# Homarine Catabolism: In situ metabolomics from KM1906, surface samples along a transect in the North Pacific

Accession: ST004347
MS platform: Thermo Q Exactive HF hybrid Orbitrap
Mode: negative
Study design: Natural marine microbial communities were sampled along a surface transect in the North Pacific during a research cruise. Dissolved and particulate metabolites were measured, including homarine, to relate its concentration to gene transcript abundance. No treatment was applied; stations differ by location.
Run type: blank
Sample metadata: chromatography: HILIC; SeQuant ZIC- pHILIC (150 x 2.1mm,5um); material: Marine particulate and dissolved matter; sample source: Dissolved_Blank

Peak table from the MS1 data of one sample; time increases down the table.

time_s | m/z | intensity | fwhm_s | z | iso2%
632 | 356.862 | 7.0e4 | 11 | - | -
632 | 157.988 | 6.3e4 | 6 | - | -
632 | 117.928 | 5.8e4 | 10 | - | -
633 | 61.001 | 2.7e5 | 7 | - | -
633 | 146.097 | 8.4e4 | 44 | - | -
635 | 72.992 | 7.4e4 | 9 | - | -
636 | 173.961 | 6.8e4 | 5 | - | -
636 | 345.962 | 5.7e4 | 8 | - | -
637 | 122.035 | 1.4e5 | 18 | - | -
637 | 135.970 | 7.0e4 | 6 | - | -
637 | 371.869 | 5.8e4 | 6 | - | -
638 | 61.115 | 2.2e5 | 10 | - | -
638 | 107.024 | 9.7e4 | 5 | - | -
638 | 200.944 | 7.3e4 | 13 | - | -
639 | 323.980 | 8.7e4 | 17 | - | -
639 | 91.980 | 5.8e4 | 10 | - | -
640 | 92.024 | 2.2e5 | 7 | - | -
640 | 148.051 | 1.5e5 | 14 | - | -
640 | 81.045 | 1.4e5 | 5 | - | -
640 | 379.975 | 9.4e4 | 17 | - | -
640 | 138.066 | 9.3e4 | 5 | - | -
640 | 95.028 | 8.2e4 | 12 | - | -
640 | 279.054 | 7.9e4 | 11 | - | -
640 | 215.082 | 5.9e4 | 17 | - | -
640 | 165.040 | 5.7e4 | 23 | - | -
641 | 127.025 | 1.0e5 | 17 | - | -
644 | 168.024 | 9.2e4 | 12 | - | -
644 | 157.988 | 6.6e4 | 20 | - | -
645 | 212.019 | 1.2e5 | 8 | - | -
645 | 79.956 | 7.3e4 | 14 | - | -
645 | 63.961 | 6.8e4 | 15 | - | -
645 | 146.024 | 6.1e4 | 17 | - | -
645 | 117.928 | 4.9e4 | 12 | - | -
645 | 130.027 | 1.2e5 | 20 | - | -
646 | 87.008 | 6.4e4 | 16 | - | -
647 | 101.023 | 8.4e4 | 55 | - | -
647 | 61.969 | 5.6e4 | 7 | - | -
648 | 107.024 | 7.1e4 | 5 | - | -
648 | 110.035 | 5.2e4 | 5 | - | -
649 | 186.078 | 9.6e4 | 9 | - | -
649 | 173.961 | 8.1e4 | 7 | - | -
650 | 171.067 | 1.7e5 | 6 | - | -
650 | 131.035 | 1.2e5 | 4 | - | -
650 | 159.067 | 9.8e4 | 7 | - | -
650 | 175.954 | 8.3e4 | 8 | - | -
650 | 96.969 | 8.0e4 | 7 | - | -
651 | 169.122 | 5.0e4 | 8 | - | -
652 | 195.939 | 1.5e5 | 44 | - | -
652 | 334.880 | 7.6e4 | 18 | - | -
652 | 99.044 | 6.2e4 | 14 | - | -
652 | 165.040 | 6.0e4 | 10 | - | -
653 | 184.967 | 7.2e4 | 39 | - | -
653 | 414.876 | 6.7e4 | 8 | - | -
654 | 136.936 | 7.9e4 | 105 | - | -
654 | 74.993 | 5.0e4 | 8 | - | -
655 | 156.954 | 3.2e5 | 161 | - | -
655 | 294.904 | 1.2e5 | 34 | - | -
655 | 394.859 | 7.0e4 | 24 | - | -
656 | 300.904 | 2.6e5 | 104 | - | -
656 | 312.899 | 1.9e5 | 53 | - | -
656 | 176.929 | 1.6e5 | 80 | - | -
656 | 200.944 | 6.4e4 | 6 | - | -
656 | 93.017 | 5.1e4 | 14 | - | -
657 | 91.058 | 2.8e5 | 17 | - | -
657 | 332.884 | 1.8e5 | 38 | - | -
657 | 212.019 | 1.5e5 | 7 | - | -
657 | 216.030 | 1.0e5 | 17 | - | -
658 | 358.881 | 8.8e4 | 37 | - | -
658 | 96.969 | 6.2e4 | 13 | - | -
659 | 145.051 | 2.9e5 | 10 | - | -
659 | 120.056 | 2.6e5 | 7 | - | -
659 | 130.040 | 2.5e5 | 7 | - | -
659 | 136.051 | 2.2e5 | 8 | - | -
659 | 118.040 | 2.1e5 | 8 | - | -
659 | 82.040 | 2.1e5 | 7 | - | -
659 | 148.051 | 2.0e5 | 7 | - | -
659 | 105.045 | 2.0e5 | 7 | - | -
659 | 121.051 | 1.8e5 | 11 | - | -
659 | 82.029 | 1.8e5 | 8 | - | -
659 | 159.067 | 1.7e5 | 7 | - | -
659 | 163.062 | 1.5e5 | 7 | - | -
659 | 157.051 | 1.4e5 | 9 | - | -
659 | 107.024 | 1.4e5 | 5 | - | -
659 | 147.067 | 1.3e5 | 17 | - | -
659 | 150.066 | 1.3e5 | 21 | - | -
659 | 81.045 | 1.3e5 | 35 | - | -
659 | 65.997 | 1.2e5 | 12 | - | -
659 | 175.062 | 1.1e5 | 7 | - | -
659 | 124.050 | 9.3e4 | 11 | - | -
659 | 71.013 | 7.6e4 | 15 | - | -
659 | 316.880 | 6.6e4 | 19 | - | -
660 | 92.024 | 2.1e5 | 23 | - | -
660 | 134.035 | 1.4e5 | 13 | - | -
660 | 171.067 | 1.2e5 | 8 | - | -
660 | 95.024 | 1.1e5 | 27 | - | -
660 | 262.907 | 8.6e4 | 23 | - | -
660 | 99.019 | 7.6e4 | 11 | - | -
661 | 210.059 | 2.7e5 | 21 | - | -
661 | 138.066 | 1.1e5 | 18 | - | -
661 | 215.082 | 6.9e4 | 10 | - | -
